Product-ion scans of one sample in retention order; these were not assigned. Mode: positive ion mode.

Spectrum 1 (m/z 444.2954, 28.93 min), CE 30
#Peak m/z,abundance
88.1120,1.00
142.8174,0.42
156.8587,0.43
245.2811,0.42
287.0444,0.51
324.8267,0.46

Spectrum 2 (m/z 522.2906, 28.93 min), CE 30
#Peak m/z,abundance
83.8265,0.55
97.0646,1.00
113.0590,0.72
125.1707,0.68
152.2704,0.63
237.4013,0.67
350.3345,0.63

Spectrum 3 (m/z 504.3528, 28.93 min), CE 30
#Peak m/z,abundance
88.1121,1.00
170.7901,0.48
266.7662,0.68
494.0599,0.51

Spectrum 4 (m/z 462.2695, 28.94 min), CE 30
#Peak m/z,abundance
88.1122,1.00
97.0648,0.35
99.0439,0.42
102.1275,0.74
123.0803,0.37
335.7176,0.35

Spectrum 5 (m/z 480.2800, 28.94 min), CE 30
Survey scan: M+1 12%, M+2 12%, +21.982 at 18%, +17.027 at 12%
#Peak m/z,abundance
59.0603,0.96
62.9943,0.68
88.1116,0.81
99.0438,0.85
101.0598,1.00
123.0804,0.83

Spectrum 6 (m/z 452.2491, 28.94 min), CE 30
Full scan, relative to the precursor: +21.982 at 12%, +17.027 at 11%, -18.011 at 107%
#Peak m/z,abundance
92.8089,0.94
92.9765,0.96
97.0639,1.00

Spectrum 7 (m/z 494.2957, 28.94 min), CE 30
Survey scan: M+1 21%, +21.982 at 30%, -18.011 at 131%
#Peak m/z,abundance
57.3435,0.64
61.0496,0.64
68.9269,0.68
73.1482,0.67
85.6010,0.64
99.0440,1.00
131.2741,0.75

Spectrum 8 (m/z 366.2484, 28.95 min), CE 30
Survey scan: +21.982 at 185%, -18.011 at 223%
#Peak m/z,abundance
58.7120,0.91
102.2116,1.00
170.9911,0.86
192.1888,0.87

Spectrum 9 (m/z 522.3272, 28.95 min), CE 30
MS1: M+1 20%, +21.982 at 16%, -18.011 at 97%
#Peak m/z,abundance
56.0618,0.64
59.0603,0.73
66.0332,0.58
81.9007,0.53
88.1119,1.00
97.0643,0.65
99.0437,0.89
101.0596,0.51

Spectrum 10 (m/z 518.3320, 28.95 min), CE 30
#Peak m/z,abundance
59.0605,0.65
61.9156,0.71
88.1117,1.00
97.0646,0.61
99.0441,0.66
119.0163,0.74
123.0804,0.68
213.0407,0.68

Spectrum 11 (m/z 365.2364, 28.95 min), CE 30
#Peak m/z,abundance
50.4743,0.80
61.6622,0.85
64.9045,0.89
74.2844,0.79
91.6424,0.82
104.9924,1.00
149.3653,0.92
204.1892,0.80
205.4657,0.86

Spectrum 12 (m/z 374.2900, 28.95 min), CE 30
#Peak m/z,abundance
74.0966,0.78
88.1120,1.00
88.9688,0.36
97.0651,0.45
123.0793,0.48
201.7896,0.40

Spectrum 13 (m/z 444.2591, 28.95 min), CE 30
#Peak m/z,abundance
53.9539,0.39
88.1116,1.00
99.9553,0.41
145.0201,0.49

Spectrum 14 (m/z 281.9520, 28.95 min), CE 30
#Peak m/z,abundance
50.3852,0.19
58.7186,0.22
104.9919,1.00
131.5547,0.23
258.9898,0.20

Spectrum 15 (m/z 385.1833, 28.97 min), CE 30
#Peak m/z,abundance
123.0419,1.00
137.0580,0.46
245.8822,0.45
338.1460,0.49

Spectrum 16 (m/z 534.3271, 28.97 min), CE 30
#Peak m/z,abundance
232.0738,1.00
283.9117,0.88
330.2063,0.92
330.3229,0.95
453.3233,0.85

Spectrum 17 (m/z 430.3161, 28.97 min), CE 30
#Peak m/z,abundance
59.0603,0.42
88.1118,1.00
123.0808,0.34
202.1148,0.28
361.7531,0.29
401.1624,0.33

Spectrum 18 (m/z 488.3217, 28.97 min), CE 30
#Peak m/z,abundance
88.1123,1.00
106.8885,0.44
120.1171,0.41
123.1032,0.40
245.0861,0.54
248.0773,0.43
426.1040,0.45

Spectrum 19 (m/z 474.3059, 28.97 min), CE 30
#Peak m/z,abundance
59.0602,0.61
88.1122,1.00
155.0903,0.48
184.9364,0.37
346.3397,0.39
356.1767,0.39

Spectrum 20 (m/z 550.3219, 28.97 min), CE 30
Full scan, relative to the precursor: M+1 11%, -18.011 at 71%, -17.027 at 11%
#Peak m/z,abundance
88.1120,1.00
173.8795,0.72
358.0791,0.73
424.1349,0.75
500.9302,0.79

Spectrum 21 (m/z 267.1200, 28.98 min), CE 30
#Peak m/z,abundance
123.0802,1.00
145.0995,0.62
169.0860,0.76
181.8901,0.52
207.1930,0.58

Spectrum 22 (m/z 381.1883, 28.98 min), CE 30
#Peak m/z,abundance
65.4311,0.62
233.5403,0.73
381.1920,1.00

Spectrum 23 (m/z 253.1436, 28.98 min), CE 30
#Peak m/z,abundance
62.9156,0.82
63.8974,0.80
69.0404,0.93
77.9285,1.00
135.0810,0.88
153.0915,0.98
174.1438,0.94
240.1657,0.84
253.1421,0.92

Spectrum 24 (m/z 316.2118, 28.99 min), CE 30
#Peak m/z,abundance
88.1122,0.64
111.0440,1.00
193.1212,0.67
316.2091,0.65

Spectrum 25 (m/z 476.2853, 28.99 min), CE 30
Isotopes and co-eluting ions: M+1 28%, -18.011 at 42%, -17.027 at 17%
#Peak m/z,abundance
59.0604,0.85
74.0965,1.00
88.1114,0.62
110.9843,0.56

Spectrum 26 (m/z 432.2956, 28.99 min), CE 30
#Peak m/z,abundance
65.6669,0.17
88.1118,1.00
97.0645,0.23
293.8260,0.22
344.5288,0.19

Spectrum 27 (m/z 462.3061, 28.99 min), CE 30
#Peak m/z,abundance
59.0607,0.72
88.1119,1.00
97.0642,0.67
99.0441,0.50
102.1274,0.81
111.8840,0.44
123.0805,0.52
181.8590,0.41
440.8115,0.45

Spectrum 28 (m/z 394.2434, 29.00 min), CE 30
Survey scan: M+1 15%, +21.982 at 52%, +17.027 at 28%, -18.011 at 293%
#Peak m/z,abundance
77.2825,0.88
87.1231,0.88
122.5866,0.83
139.5157,1.00
140.0558,0.89
225.6306,0.83
227.4764,0.84
244.6597,0.79
252.9535,0.86
342.5853,0.91

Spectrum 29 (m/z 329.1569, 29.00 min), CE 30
#Peak m/z,abundance
133.5745,1.00
220.4660,0.82
255.1211,0.78

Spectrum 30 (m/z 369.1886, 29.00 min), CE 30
#Peak m/z,abundance
63.1462,0.71
100.7932,0.72
126.9428,0.86
140.5468,0.85
369.1879,1.00

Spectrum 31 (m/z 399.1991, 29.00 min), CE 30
#Peak m/z,abundance
83.0155,0.88
123.0420,1.00
147.9780,0.91
247.8906,0.84
266.8716,0.89

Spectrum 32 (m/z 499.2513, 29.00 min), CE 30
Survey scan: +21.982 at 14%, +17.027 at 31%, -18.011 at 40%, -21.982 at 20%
#Peak m/z,abundance
59.3367,0.90
114.1749,1.00
143.5620,0.85
180.8364,0.90
294.1818,0.98

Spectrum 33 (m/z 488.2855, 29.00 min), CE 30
#Peak m/z,abundance
68.5090,0.33
73.3058,0.42
73.6184,0.34
75.0821,0.33
77.7915,0.32
88.1119,1.00
99.3283,0.32
159.6059,0.36
159.7244,0.32
177.4603,0.34

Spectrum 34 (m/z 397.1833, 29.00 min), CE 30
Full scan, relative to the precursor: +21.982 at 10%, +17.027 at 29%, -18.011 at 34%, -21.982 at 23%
#Peak m/z,abundance
96.8700,1.00
133.7007,0.78
242.6198,0.94

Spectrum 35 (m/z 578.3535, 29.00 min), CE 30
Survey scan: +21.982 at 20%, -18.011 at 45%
#Peak m/z,abundance
245.8994,0.87
247.9268,1.00
401.8267,0.93
572.5259,0.96

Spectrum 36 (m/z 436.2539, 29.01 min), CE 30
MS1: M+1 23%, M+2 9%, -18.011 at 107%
#Peak m/z,abundance
97.0644,1.00
99.0432,0.98
147.9318,0.64
353.7071,0.71

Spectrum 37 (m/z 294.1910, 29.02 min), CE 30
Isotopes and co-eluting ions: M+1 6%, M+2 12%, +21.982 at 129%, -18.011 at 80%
#Peak m/z,abundance
66.0870,0.82
216.1232,0.93
222.8932,0.84
225.1732,1.00

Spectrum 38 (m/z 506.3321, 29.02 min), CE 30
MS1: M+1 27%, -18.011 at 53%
#Peak m/z,abundance
58.2870,0.34
66.5359,0.37
88.1119,1.00
99.0441,0.39
100.1417,0.31
127.4238,0.30

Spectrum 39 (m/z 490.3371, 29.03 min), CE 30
#Peak m/z,abundance
88.1120,1.00
97.0644,0.37
169.0856,0.31
173.2032,0.33

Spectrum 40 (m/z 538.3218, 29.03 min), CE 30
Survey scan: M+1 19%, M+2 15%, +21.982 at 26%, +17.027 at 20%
#Peak m/z,abundance
58.6025,0.83
59.2864,0.89
97.0652,1.00
109.0549,0.74
142.3405,0.84
149.3212,0.80

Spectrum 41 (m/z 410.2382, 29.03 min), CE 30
#Peak m/z,abundance
55.0541,0.95
131.0696,1.00
186.1048,0.91
357.8354,0.90

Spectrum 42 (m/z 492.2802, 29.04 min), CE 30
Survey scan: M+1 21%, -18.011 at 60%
#Peak m/z,abundance
59.0606,0.62
88.1121,0.57
97.0647,1.00
101.0594,0.53
169.0856,0.40
173.8163,0.45
237.0463,0.46

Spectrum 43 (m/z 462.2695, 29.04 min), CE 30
#Peak m/z,abundance
66.9562,0.60
88.1121,0.97
97.0648,1.00
99.0442,0.81
102.1275,0.72
123.0803,0.59
236.1425,0.45

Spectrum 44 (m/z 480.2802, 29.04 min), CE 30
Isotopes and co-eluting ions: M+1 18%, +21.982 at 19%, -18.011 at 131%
#Peak m/z,abundance
97.0646,0.65
99.0442,1.00
114.0699,0.68
295.7365,0.60

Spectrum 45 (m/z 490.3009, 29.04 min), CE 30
#Peak m/z,abundance
59.0603,0.33
88.1121,1.00
92.0467,0.33
123.0064,0.26

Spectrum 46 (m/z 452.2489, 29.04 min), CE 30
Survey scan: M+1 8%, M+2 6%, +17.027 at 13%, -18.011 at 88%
#Peak m/z,abundance
60.3396,0.85
72.8403,1.00
88.1525,0.87
173.6047,0.85
201.5766,0.86

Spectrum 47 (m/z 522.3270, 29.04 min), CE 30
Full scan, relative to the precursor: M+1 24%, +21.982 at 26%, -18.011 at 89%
#Peak m/z,abundance
58.9322,0.63
66.9009,0.74
76.0077,0.72
88.1122,0.92
123.0803,1.00
389.0981,0.76

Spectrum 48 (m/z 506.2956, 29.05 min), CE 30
#Peak m/z,abundance
59.0487,0.31
88.1119,1.00
97.0647,0.44
99.0440,0.59
378.4045,0.31

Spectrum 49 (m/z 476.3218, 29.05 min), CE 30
#Peak m/z,abundance
88.1118,1.00
136.1443,0.52
299.7329,0.56
312.9612,0.47
378.8660,0.53

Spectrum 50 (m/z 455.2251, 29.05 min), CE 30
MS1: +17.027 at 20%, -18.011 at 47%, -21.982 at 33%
#Peak m/z,abundance
81.8597,0.98
188.5542,1.00
214.8629,0.90

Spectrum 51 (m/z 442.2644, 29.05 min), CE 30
#Peak m/z,abundance
59.0604,1.00
76.6438,0.62
123.7516,0.59
422.8803,0.66

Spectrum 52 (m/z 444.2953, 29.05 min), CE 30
#Peak m/z,abundance
63.7982,0.47
64.6733,0.46
88.1122,1.00
102.1286,0.47
123.7995,0.37
133.2508,0.43
148.5988,0.55
158.6544,0.41
228.5747,0.44
387.5043,0.46

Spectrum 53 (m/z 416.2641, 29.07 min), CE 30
#Peak m/z,abundance
88.1120,1.00
113.0595,0.29
260.0001,0.30
277.0002,0.29

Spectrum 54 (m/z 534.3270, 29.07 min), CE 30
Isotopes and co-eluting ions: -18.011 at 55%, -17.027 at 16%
#Peak m/z,abundance
99.0441,0.68
102.1273,1.00
213.7897,0.59
239.1594,0.62

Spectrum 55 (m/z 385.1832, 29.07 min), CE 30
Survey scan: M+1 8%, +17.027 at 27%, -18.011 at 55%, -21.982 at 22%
#Peak m/z,abundance
59.0605,0.67
88.1120,1.00
97.0645,0.81

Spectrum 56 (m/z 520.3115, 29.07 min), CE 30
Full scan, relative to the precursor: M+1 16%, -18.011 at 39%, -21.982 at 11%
#Peak m/z,abundance
63.9032,0.54
88.1123,1.00
99.0436,0.72
123.0814,0.71
439.8226,0.63

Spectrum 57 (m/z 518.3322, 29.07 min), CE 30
#Peak m/z,abundance
74.0962,0.67
88.1121,1.00
99.0438,0.84
146.1174,0.65
357.2749,0.83
472.0296,0.72

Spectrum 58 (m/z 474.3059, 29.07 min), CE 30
#Peak m/z,abundance
83.9779,0.47
88.1121,1.00
99.0447,0.68
467.2014,0.49

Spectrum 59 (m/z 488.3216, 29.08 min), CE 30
#Peak m/z,abundance
59.0603,0.42
88.1120,1.00
123.0804,0.38
166.2021,0.42
467.6518,0.35

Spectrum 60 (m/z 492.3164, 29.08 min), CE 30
#Peak m/z,abundance
59.0603,0.80
74.0965,1.00
88.1117,0.59
95.0854,0.64
99.0436,0.70
318.8525,0.56

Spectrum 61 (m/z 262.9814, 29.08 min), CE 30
#Peak m/z,abundance
75.0729,0.20
104.9923,1.00
197.7746,0.17
204.9861,0.18

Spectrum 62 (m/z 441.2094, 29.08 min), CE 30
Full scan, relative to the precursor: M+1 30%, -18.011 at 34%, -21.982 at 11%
#Peak m/z,abundance
76.4163,0.96
145.9706,1.00

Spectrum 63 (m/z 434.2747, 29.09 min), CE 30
#Peak m/z,abundance
74.0964,1.00
88.1120,0.66
97.0645,0.55
134.1410,0.30
161.0948,0.33
314.1163,0.29

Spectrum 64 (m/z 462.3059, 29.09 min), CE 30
#Peak m/z,abundance
59.0605,0.48
88.1118,1.00
97.0649,0.53
102.1277,0.63
426.9130,0.52

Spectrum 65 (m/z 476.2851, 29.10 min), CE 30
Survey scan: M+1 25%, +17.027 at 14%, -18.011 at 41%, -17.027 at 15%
#Peak m/z,abundance
59.0602,0.77
87.7079,0.64
88.1123,1.00
114.1586,0.69
235.5291,0.76
278.5883,0.65

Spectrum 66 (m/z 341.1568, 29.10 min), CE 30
#Peak m/z,abundance
74.9482,0.52
97.0643,0.69
123.0804,0.54
209.0797,1.00
311.7238,0.49
341.1538,0.86

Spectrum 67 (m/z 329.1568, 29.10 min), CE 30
#Peak m/z,abundance
76.8781,0.74
76.9838,0.62
88.1117,0.94
137.0850,0.71
155.8653,0.69
173.1037,0.59
174.8536,0.59
239.1533,0.77
329.1597,1.00

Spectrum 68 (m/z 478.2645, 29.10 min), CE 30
#Peak m/z,abundance
88.1119,1.00
99.0437,0.81
111.0434,0.77
115.0744,0.73
123.0805,0.76
125.0305,0.85
146.8507,0.82
334.0266,0.95
378.6511,0.95

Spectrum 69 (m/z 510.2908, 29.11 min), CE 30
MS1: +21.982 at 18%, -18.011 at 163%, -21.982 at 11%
#Peak m/z,abundance
65.2015,0.97
78.6557,0.97
80.1437,0.96
118.2105,0.93
425.7671,1.00

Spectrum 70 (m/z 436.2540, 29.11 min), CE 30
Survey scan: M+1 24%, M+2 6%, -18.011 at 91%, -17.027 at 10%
#Peak m/z,abundance
74.0961,0.97
101.0596,0.94
168.1315,0.92
357.0759,0.92
360.0902,1.00

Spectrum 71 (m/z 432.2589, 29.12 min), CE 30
#Peak m/z,abundance
50.2968,0.22
67.5724,0.20
88.1119,1.00
89.5040,0.18
90.3301,0.20
102.1273,0.24
154.3072,0.21
169.0860,0.22

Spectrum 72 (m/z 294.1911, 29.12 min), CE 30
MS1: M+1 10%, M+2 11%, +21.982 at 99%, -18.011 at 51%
#Peak m/z,abundance
84.9234,0.80
93.9101,0.73
100.0687,0.89
101.0599,1.00
167.9749,0.82

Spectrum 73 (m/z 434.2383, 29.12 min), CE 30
#Peak m/z,abundance
74.0963,1.00
88.1118,0.91
97.0641,0.59
99.0439,0.46
113.0597,0.45
115.0752,0.52
123.0799,0.52
186.9061,0.48
248.7565,0.42
355.7393,0.45

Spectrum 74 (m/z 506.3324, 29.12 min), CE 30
#Peak m/z,abundance
59.0602,0.52
59.9316,0.37
88.1121,1.00
97.0645,0.90
99.0431,0.40
113.0597,0.39
237.2831,0.35
328.7748,0.39

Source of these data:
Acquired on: Thermo Orbitrap ID-X Tribrid
Study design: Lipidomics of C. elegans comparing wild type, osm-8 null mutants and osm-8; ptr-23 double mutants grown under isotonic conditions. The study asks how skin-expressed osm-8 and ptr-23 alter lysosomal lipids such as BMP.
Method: positive mode lipidomics, C18
Run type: pooled QC
This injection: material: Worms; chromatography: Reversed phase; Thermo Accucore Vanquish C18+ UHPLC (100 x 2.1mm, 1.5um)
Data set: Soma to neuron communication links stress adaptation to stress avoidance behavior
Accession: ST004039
